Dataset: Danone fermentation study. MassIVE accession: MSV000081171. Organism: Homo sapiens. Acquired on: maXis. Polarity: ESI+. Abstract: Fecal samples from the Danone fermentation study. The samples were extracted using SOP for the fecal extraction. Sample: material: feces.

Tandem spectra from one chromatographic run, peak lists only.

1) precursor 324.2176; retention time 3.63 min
Dominant: m/z 324.2158
Intermediate: m/z 138.0509 156.9921
Minor: m/z 143.1077 165.1444 189.1301 230.1415 247.1314 252.0956 272.8782 286.1264 306.2141 308.1620 322.2039

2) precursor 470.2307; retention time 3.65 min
Dominant: m/z 345.1448 470.2263
Intermediate: m/z 346.1461
Minor: m/z 97.0686 126.0943 141.0985 180.1048 267.1109 285.1221 317.1477 318.1514 467.1899 467.2679 468.2451

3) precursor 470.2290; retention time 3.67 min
Dominant: m/z 345.1453 470.2284
Intermediate: m/z 346.1489
Minor: m/z 223.1304 257.2076 266.1173 267.1160 285.0995 317.1508 327.0606 337.0943 347.1511 467.2261 468.2630

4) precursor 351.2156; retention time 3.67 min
Dominant: m/z 351.2143
Intermediate: m/z 349.1972
Minor: m/z 133.0527 151.0768 165.1360 197.0634 198.1314 211.0644 238.0199 259.1166 307.0669 310.1973 331.1517 339.0897

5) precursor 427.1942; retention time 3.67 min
Dominant: m/z 425.2520 427.1948
Intermediate: m/z 114.0686 312.2225 411.1962 424.2307 425.1730 425.2194
Minor: m/z 93.0719 111.0826 160.0894 273.1708 300.3660 422.0309

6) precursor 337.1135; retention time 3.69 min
Dominant: m/z 335.1843
Minor: m/z 105.0324 133.0644 137.1295 164.0703 171.0072 253.1155 280.1556 297.1627 316.2065 319.2050

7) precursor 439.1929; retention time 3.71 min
Dominant: m/z 437.2189 439.1952
Intermediate: m/z 109.0258 179.0884 184.1380 279.1461 306.1476 348.8613 352.6618 392.7112 401.2466 416.4686 436.2333 437.3040

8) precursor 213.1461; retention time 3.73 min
Dominant: m/z 213.1439
Minor: m/z 84.0436 95.0835 115.1260 132.0005 133.0977 149.0094 149.0594 150.0677 159.1174 169.0139 171.0305 191.0686 192.0647

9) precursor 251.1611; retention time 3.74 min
Dominant: m/z 251.1598
Intermediate: m/z 194.1239 221.1173 246.9240
Minor: m/z 85.0832 95.0503 95.0848 107.0842 190.0363 191.1033 198.1340 211.9655 229.0654 239.1203

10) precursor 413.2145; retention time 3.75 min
Dominant: m/z 413.2123
Intermediate: m/z 107.0848 129.0698 166.0801 168.1551 197.0874 205.1252 219.0218 337.1795 351.1430 378.2767 393.2197 411.1611 411.1974

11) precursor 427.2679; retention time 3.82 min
Dominant: m/z 427.2693
Intermediate: m/z 425.2040 425.2438
Minor: m/z 197.1464 210.1663 224.0527 225.1553 283.1576 289.2113 297.1340 353.2548 371.0669 373.1849 425.2812

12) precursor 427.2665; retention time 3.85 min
Dominant: m/z 427.2671
Intermediate: m/z 425.2477
Minor: m/z 119.0774 121.0723 213.1632 218.1417 248.0800 251.9274 273.0830 291.1940 311.1729 425.1082 425.2111 425.2935

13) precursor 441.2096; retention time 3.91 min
Dominant: m/z 441.2069
Minor: m/z 76.0322 99.0777 117.0911 139.0627 211.0941 247.0303 253.1043 253.1434 261.1089 343.1600 425.3085 438.3044 439.2996

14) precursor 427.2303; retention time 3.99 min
Dominant: m/z 427.2346
Minor: m/z 123.0807 170.0840 183.1026 210.1956 211.0947 217.1385 267.1252 297.2488 327.1851 380.0470 425.2041 425.2343 425.2967

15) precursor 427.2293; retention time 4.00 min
Dominant: m/z 427.2275
Intermediate: m/z 153.0883 166.0912 267.0652 351.1930 378.1241 425.2234
Minor: m/z 95.0909 160.0931 182.9998 246.1491 271.1540 306.1561 425.2928

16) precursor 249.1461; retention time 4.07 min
Dominant: m/z 249.1463
Intermediate: m/z 161.0947
Minor: m/z 98.9752 146.0761 148.0723 176.9827 180.0343 185.1615 189.0905 213.0431 215.0220 231.1776 232.1173

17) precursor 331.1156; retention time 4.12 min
Dominant: m/z 149.0598 331.1115
Minor: m/z 111.0433 123.0807 150.0607 175.1183 183.0641 203.0614 216.0835 277.2193 278.0844 293.2125 295.2362 329.2111

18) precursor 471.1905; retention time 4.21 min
Dominant: m/z 471.1890
Intermediate: m/z 107.0464 245.0699 260.0710 261.1082 263.0854 301.0939 302.1059 396.7404 469.2622
Minor: m/z 234.0805 285.1971 332.8799 469.2055

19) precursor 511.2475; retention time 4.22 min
Dominant: m/z 511.2522
Intermediate: m/z 509.2336
Minor: m/z 101.0631 123.1176 185.0713 246.0536 267.1127 337.0991 476.2640 477.3347 491.1972 508.3320 509.1519 509.3354

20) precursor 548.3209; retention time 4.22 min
Dominant: m/z 337.1061 548.3231
Intermediate: m/z 267.1629 375.1062 419.2533 530.3109 545.2869 545.3436
Minor: m/z 121.1031 233.0783 238.0937 303.0123 460.0722 473.2413

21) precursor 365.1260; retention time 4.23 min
Dominant: m/z 97.1006 182.1073 227.1328 251.0852 254.7135 278.2013 283.3058 307.7346 308.1961 325.1449 363.0836 363.1614 363.2148 363.2772

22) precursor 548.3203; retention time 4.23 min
Dominant: m/z 337.1028
Intermediate: m/z 160.0638 180.1041 303.1712 338.1065 339.1078 545.3385 548.3243
Minor: m/z 151.0734 261.0266 338.1597 377.1894 380.2356 545.2861

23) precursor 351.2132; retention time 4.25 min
Dominant: m/z 351.2138
Minor: m/z 109.1038 119.0853 127.1550 153.0941 156.0665 163.0766 184.0666 292.1885 299.6718 309.1215 320.1872 349.1741 349.2053

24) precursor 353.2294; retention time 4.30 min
Dominant: m/z 351.2177 353.2301
Intermediate: m/z 351.1782
Minor: m/z 82.9334 95.0846 140.9207 155.1393 183.0876 207.0677 289.1738 304.1229 315.1950 331.1332 351.1287

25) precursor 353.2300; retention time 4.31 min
Dominant: m/z 351.2156 353.2293
Minor: m/z 81.0689 121.1020 125.0600 125.0873 135.0793 141.1320 208.0673 224.1436 280.1120 289.1364 302.6849 322.1144

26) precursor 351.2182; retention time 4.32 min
Dominant: m/z 136.1147 238.8921 267.1327 275.1170 288.1677 307.1767 312.1910 316.1408 316.1853 330.1228 334.8021 337.0513 343.1441 349.1983

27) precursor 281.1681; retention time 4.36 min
Dominant: m/z 281.1692
Intermediate: m/z 107.0575 211.0754 226.0922 251.1020 272.1098
Minor: m/z 125.0970 128.0620 129.0516 181.1025 239.1036 245.0550 260.0731 265.1833

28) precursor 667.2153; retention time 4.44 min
Dominant: m/z 337.1069 353.1005
Intermediate: m/z 354.1004
Minor: m/z 338.1055 339.1094 346.0216 351.2125 355.1008 371.1153 665.3470

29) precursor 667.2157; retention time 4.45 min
Dominant: m/z 337.1045 353.0991
Intermediate: m/z 338.1042 354.1041
Minor: m/z 282.0421 353.2343 664.3862

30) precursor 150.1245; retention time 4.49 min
Dominant: m/z 150.1278
Intermediate: m/z 135.1043
Minor: m/z 80.9940 81.0708 93.0715 95.0490 105.0335 122.0198 134.0786 134.0948

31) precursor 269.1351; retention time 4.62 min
Dominant: m/z 83.0869 130.0645 141.1220 187.0640 195.0601 217.9994 224.1653 226.9879 238.2114

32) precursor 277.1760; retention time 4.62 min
Dominant: m/z 277.1754
Intermediate: m/z 275.2740
Minor: m/z 82.0532 107.0496 124.1216 137.0916 140.1024 147.0829 154.0421 161.1003 163.0703 195.0131 221.0783 235.1656

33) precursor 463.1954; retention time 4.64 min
Dominant: m/z 463.1965
Intermediate: m/z 427.7130 461.2143 461.2519
Minor: m/z 121.1106 125.0787 155.1444 181.0935 188.1070 295.1423 347.0887 347.1201 414.1892 443.2548

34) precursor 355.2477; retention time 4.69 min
Dominant: m/z 355.2480
Intermediate: m/z 175.1495 353.1986 353.2308
Minor: m/z 85.0681 99.0808 140.0820 167.0951 183.1620 184.1343 185.0182 219.1404 255.0137 299.0536

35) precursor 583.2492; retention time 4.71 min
Dominant: m/z 337.1035 338.1083
Intermediate: m/z 581.2854
Minor: m/z 149.0970 208.8708 274.1935 336.8444 337.0454 337.2368 339.1112 354.1883 482.2241 580.3604 581.3331

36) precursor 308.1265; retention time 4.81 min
Dominant: m/z 308.1287
Intermediate: m/z 125.0983 163.1097 186.1164 208.0641 209.1586 223.0833 246.1892
Minor: m/z 123.0655 134.0163 134.0956 143.9340 145.1048 229.0915

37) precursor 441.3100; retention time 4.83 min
Dominant: m/z 423.3029 441.3087
Intermediate: m/z 198.1358 439.2511 439.3190
Minor: m/z 157.0894 233.1368 267.1448 274.2131 286.1535 354.2657 369.1552 439.0724 439.2072

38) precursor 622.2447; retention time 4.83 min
Dominant: m/z 337.1046
Intermediate: m/z 338.1064 619.3773
Minor: m/z 259.0151 269.1255 279.1631 291.2043 305.1774 306.9933 335.2268 365.1350 465.1054 554.5005 607.3331

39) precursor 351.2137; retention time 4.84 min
Dominant: m/z 351.2117
Intermediate: m/z 309.1253 349.1983 349.2336
Minor: m/z 107.0491 109.1007 151.0948 179.1185 179.9961 193.0849 219.0335 247.1662 279.2334 327.1507

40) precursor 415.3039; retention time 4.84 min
Dominant: m/z 415.3008
Intermediate: m/z 119.0881 129.0491 149.0625 172.1219 254.0975 355.0697 357.2332 379.3053 394.8882 399.3279
Minor: m/z 123.0806 174.9900 413.3177

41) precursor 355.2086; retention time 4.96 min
Dominant: m/z 353.2248 355.2079
Intermediate: m/z 149.0600 191.0711 209.0575 308.2256 309.2413 309.2650
Minor: m/z 142.9518 163.0300 243.2231 290.2106 335.1874 353.1907

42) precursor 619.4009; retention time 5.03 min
Dominant: m/z 617.3557 619.3972
Intermediate: m/z 229.0540 309.1985 337.1034 338.1071 409.1679 421.7463 616.3547 617.2698
Minor: m/z 335.1805 540.2075 616.4451 617.4202

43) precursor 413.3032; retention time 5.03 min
Dominant: m/z 411.2498
Minor: m/z 101.0758 117.0694 119.0881 121.1033 163.0764 229.1619 263.0753 274.9905 339.8538 374.2005 395.2462 396.3107 411.1683

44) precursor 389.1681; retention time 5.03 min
Dominant: m/z 325.2524 371.2576 372.2634
Intermediate: m/z 147.1160 197.1311 353.2505
Minor: m/z 133.1035 145.0989 187.1520 213.1660 335.2359 355.2823 373.2719 389.1624

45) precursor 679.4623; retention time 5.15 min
Dominant: m/z 337.1016 365.1363 679.4580
Intermediate: m/z 338.1088 366.1417
Minor: m/z 337.2252 363.1163 365.0815 365.2281 365.4084 367.2055 373.0015 665.1732 677.4373

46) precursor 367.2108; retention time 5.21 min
Dominant: m/z 365.1354 367.2092
Minor: m/z 163.0731 189.0460 211.0990 247.2251 365.1940 365.2291

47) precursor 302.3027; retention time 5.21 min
Dominant: m/z 302.3044
Intermediate: m/z 300.2856
Minor: m/z 123.1164 124.0757 155.0781 160.1158 198.0453 233.0823 245.1319 256.9525 257.0798 269.1488 281.1924 300.1723

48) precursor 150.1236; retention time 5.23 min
Dominant: m/z 150.1274
Intermediate: m/z 135.1033
Minor: m/z 104.0087 105.0349 120.0831 121.0862 126.9708 132.0794 134.0941 138.0854 148.1485

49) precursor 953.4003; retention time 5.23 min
Dominant: m/z 953.3912
Intermediate: m/z 331.2022 894.3560
Minor: m/z 203.0435 253.1567 277.1354 294.8503 487.2804 523.2355 593.2628 833.3495 893.3827 894.4135 949.4591

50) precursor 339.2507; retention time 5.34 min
Dominant: m/z 337.1043
Intermediate: m/z 339.2497

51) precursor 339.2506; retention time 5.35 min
Dominant: m/z 337.1049
Intermediate: m/z 339.2509

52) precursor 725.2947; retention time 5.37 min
Dominant: m/z 337.1044 338.1056 411.1749
Intermediate: m/z 149.0340 299.2729 330.9238 373.2191 399.2751 411.2356 412.0821 413.1826 451.0424 527.1587 722.4467

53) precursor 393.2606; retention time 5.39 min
Dominant: m/z 393.2628
Intermediate: m/z 337.0967 353.1770 374.2576 391.2144 391.2541
Minor: m/z 113.0437 142.1290 245.1365 247.0761 269.1436 323.0074 358.1142 360.0667

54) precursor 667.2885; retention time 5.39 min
Dominant: m/z 337.1038
Intermediate: m/z 338.1098 339.2563 351.2151 353.0804 373.2298
Minor: m/z 349.1953 355.0843 355.2070 383.1716 551.3851 652.6843 665.3873 665.4255

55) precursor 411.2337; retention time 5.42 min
Dominant: m/z 411.2352
Intermediate: m/z 84.0786 409.3419
Minor: m/z 81.0688 137.1340 152.1028 195.1265 248.0931 346.3083 348.2990 348.6691 369.1758 409.2188 409.2781

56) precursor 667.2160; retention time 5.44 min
Dominant: m/z 337.1045
Intermediate: m/z 337.2370 338.1091
Minor: m/z 233.0775 338.2359 339.1075 339.2500 353.1040 355.2181 373.2285

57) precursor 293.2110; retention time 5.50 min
Dominant: m/z 293.2094
Intermediate: m/z 151.1119
Minor: m/z 81.0725 125.0902 191.1472 205.1284 221.1251 234.0477 252.0806 258.1858 265.1303 272.1454 275.2035 291.1778

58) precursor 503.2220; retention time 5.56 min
Dominant: m/z 382.1833 485.2125
Intermediate: m/z 383.1870 486.2099 487.2112 501.3374
Minor: m/z 196.9525 258.0529 285.0763 310.0877 311.0961 314.1164 367.1644 384.1813

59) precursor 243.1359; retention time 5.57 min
Dominant: m/z 243.1352
Intermediate: m/z 83.0263 220.0995
Minor: m/z 85.1014 99.1159 129.1007 203.0140 218.9379

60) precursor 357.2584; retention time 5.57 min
Dominant: m/z 357.2625
Minor: m/z 137.1329 149.1406 163.0722 165.0039 193.1156 278.0829 295.2175 321.2384 324.3042 333.1408 341.2677 355.2318 355.2741

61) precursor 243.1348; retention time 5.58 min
Dominant: m/z 83.0822 243.1351
Intermediate: m/z 83.0417 84.0903 122.1086 123.1165 131.0010 146.0450 153.0896 160.1107 171.1349 181.1714

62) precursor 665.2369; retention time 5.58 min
Dominant: m/z 337.1043 351.1200
Intermediate: m/z 338.1068 352.1249
Minor: m/z 149.0600 195.1153 337.0582 339.1109 351.0681 353.1258 405.1548 643.9562 662.3560 663.4506

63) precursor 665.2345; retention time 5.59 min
Dominant: m/z 337.1041 351.1199
Intermediate: m/z 338.1065 352.1287
Minor: m/z 122.0983 335.2260 337.0482 339.1173 349.2031 351.0382 351.2669 353.1254 663.4255

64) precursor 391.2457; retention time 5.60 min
Dominant: m/z 391.2445
Intermediate: m/z 224.2122 357.2308 389.2508
Minor: m/z 85.0332 120.9878 201.1613 207.1051 230.0008 247.1159 293.2144 303.2294 305.0592 337.2887

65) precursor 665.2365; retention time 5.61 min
Dominant: m/z 337.1056 351.1205 352.1251
Intermediate: m/z 338.1056
Minor: m/z 337.0240 337.2303 339.1146 351.0755 353.1220 354.1178 375.1617 396.1768 491.2760 663.4278

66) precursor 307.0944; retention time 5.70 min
Dominant: m/z 305.3029 307.0943
Intermediate: m/z 163.0770 165.0922 193.1306 291.1979
Minor: m/z 91.0517 147.0788 179.1061 206.1548 212.2332 213.2392 261.2388 263.1801

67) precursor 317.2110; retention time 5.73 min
Dominant: m/z 149.0598
Intermediate: m/z 105.0326 150.0639 317.2070
Minor: m/z 95.0474 103.0768 105.0501 148.8124 151.0656 160.1342 212.1141 255.2091 289.0905 315.1960

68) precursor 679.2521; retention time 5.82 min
Dominant: m/z 337.1042 365.1354
Intermediate: m/z 338.1077 366.1406
Minor: m/z 339.1112

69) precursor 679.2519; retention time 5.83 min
Dominant: m/z 337.1040 365.1345
Intermediate: m/z 338.1080 366.1383
Minor: m/z 339.1127 676.3956 676.9124 677.4065

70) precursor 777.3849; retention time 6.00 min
Dominant: m/z 365.1364 389.1932
Intermediate: m/z 353.1739 366.1387 371.1880 372.1902
Minor: m/z 163.0769 325.1804 329.1360 354.1769 367.1435 390.2010 391.2086 479.0769

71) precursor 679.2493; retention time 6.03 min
Dominant: m/z 337.1052 365.1366
Intermediate: m/z 366.1403
Minor: m/z 337.2046 338.1079 367.1422

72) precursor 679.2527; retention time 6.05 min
Dominant: m/z 365.1359
Intermediate: m/z 337.1040 366.1399
Minor: m/z 338.1061 367.1459 654.3927

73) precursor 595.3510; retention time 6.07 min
Dominant: m/z 595.3505
Intermediate: m/z 133.0873 593.6881
Minor: m/z 85.1026 89.0608 144.0757 177.1107 188.1019 210.1168 301.1529 302.1574 304.1705 407.2061 588.0209

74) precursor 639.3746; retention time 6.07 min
Dominant: m/z 639.3759
Intermediate: m/z 133.0840 343.2193 637.7250
Minor: m/z 144.0762 165.0923 177.1110 221.1401 232.1315 337.2056 355.2222 365.1341 366.1389 632.0411

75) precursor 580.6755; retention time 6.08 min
Dominant: m/z 580.6732
Intermediate: m/z 89.0608 133.0851 177.1111 579.0107
Minor: m/z 127.1481 242.2862 247.2048 291.2364 407.2040 451.2284 495.2567 573.3459 578.6711

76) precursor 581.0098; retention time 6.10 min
Dominant: m/z 581.0100
Intermediate: m/z 89.0602 579.0190 579.3596
Minor: m/z 85.1003 102.0696 133.0854 177.1110 276.1576 311.2021 573.3510 573.6782 578.6633 579.3158

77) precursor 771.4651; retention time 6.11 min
Dominant: m/z 771.4628
Intermediate: m/z 768.9837 769.4858
Minor: m/z 87.0426 89.0600 121.0650 133.0847 144.0783 177.1086 221.1364 291.2271 639.3535 760.4772 767.4949

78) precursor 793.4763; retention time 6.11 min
Dominant: m/z 793.4758
Intermediate: m/z 790.9955 791.5040
Minor: m/z 89.0602 121.0640 133.0848 144.0771 166.0892 177.1112 221.1374 247.2054 291.2320 315.1768 782.4843

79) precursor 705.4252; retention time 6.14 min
Dominant: m/z 705.4240
Intermediate: m/z 702.9462 703.4479
Minor: m/z 89.0594 131.0694 133.0858 177.1130 221.1398 243.1548 247.2055 359.2946 365.1356 694.4374 694.9341

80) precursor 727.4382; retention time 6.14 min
Dominant: m/z 727.4363
Intermediate: m/z 724.9573 725.4599
Minor: m/z 89.0618 133.0862 166.0929 177.1116 247.2035 265.1634 291.2330 407.2023 451.2330 716.4434 716.9449

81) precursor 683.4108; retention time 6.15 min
Dominant: m/z 683.4103
Intermediate: m/z 680.9320 681.4348
Minor: m/z 89.0598 133.0844 177.1111 221.1362 243.1501 247.2058 291.2299 366.1400 672.4199 672.9208 673.4252

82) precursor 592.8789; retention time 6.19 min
Dominant: m/z 584.3723 592.8795
Intermediate: m/z 89.0582 121.0634 133.0843 166.0908 177.1099 221.1388 247.2060 331.1752 355.2322 463.2474 584.8702 589.3929

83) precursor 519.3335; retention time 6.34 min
Dominant: m/z 517.3697 519.3345
Intermediate: m/z 517.2928
Minor: m/z 85.1055 89.0584 133.0862 176.9940 188.1082 195.0040 251.0293 508.3384 516.8361 516.8619 517.2341

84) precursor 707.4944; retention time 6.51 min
Dominant: m/z 707.4917
Minor: m/z 704.5409

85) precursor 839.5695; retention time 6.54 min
Dominant: m/z 839.5695
Minor: m/z 835.6208 836.6218

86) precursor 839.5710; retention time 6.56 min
Dominant: m/z 839.5700
Minor: m/z 89.0589 133.0831 501.2550 835.6165 836.6239

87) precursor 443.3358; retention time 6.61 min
Dominant: m/z 443.3347
Minor: m/z 179.0674 259.0345 315.0946 333.1084 371.1566 389.1707 390.1740

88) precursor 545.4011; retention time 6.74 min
Dominant: m/z 545.4022
Minor: m/z 89.0535 151.1261 311.2609 328.2061 337.0999 366.1566 394.8721 483.3785 487.3490 487.3827 488.3692 502.7475 543.3934

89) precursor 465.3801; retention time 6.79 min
Dominant: m/z 89.0608 133.0848 283.1765 465.3748
Intermediate: m/z 99.1185 177.1123 183.2117 221.1396 271.2613 284.1770 463.2100
Minor: m/z 127.1514 151.0935 227.2404

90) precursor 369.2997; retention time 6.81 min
Dominant: m/z 369.2967
Minor: m/z 81.0717 109.0986 124.0843 142.9364 151.1559 198.0497 311.2436 351.2491 351.2839 353.3205 365.8224 367.1427 367.2510

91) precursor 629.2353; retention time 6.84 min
Dominant: m/z 338.1095 629.2360
Intermediate: m/z 85.0989 261.1104 337.1030 409.1369
Minor: m/z 89.0509 129.0963 140.0669 191.0706 300.2896 446.3738 507.2030 611.4626
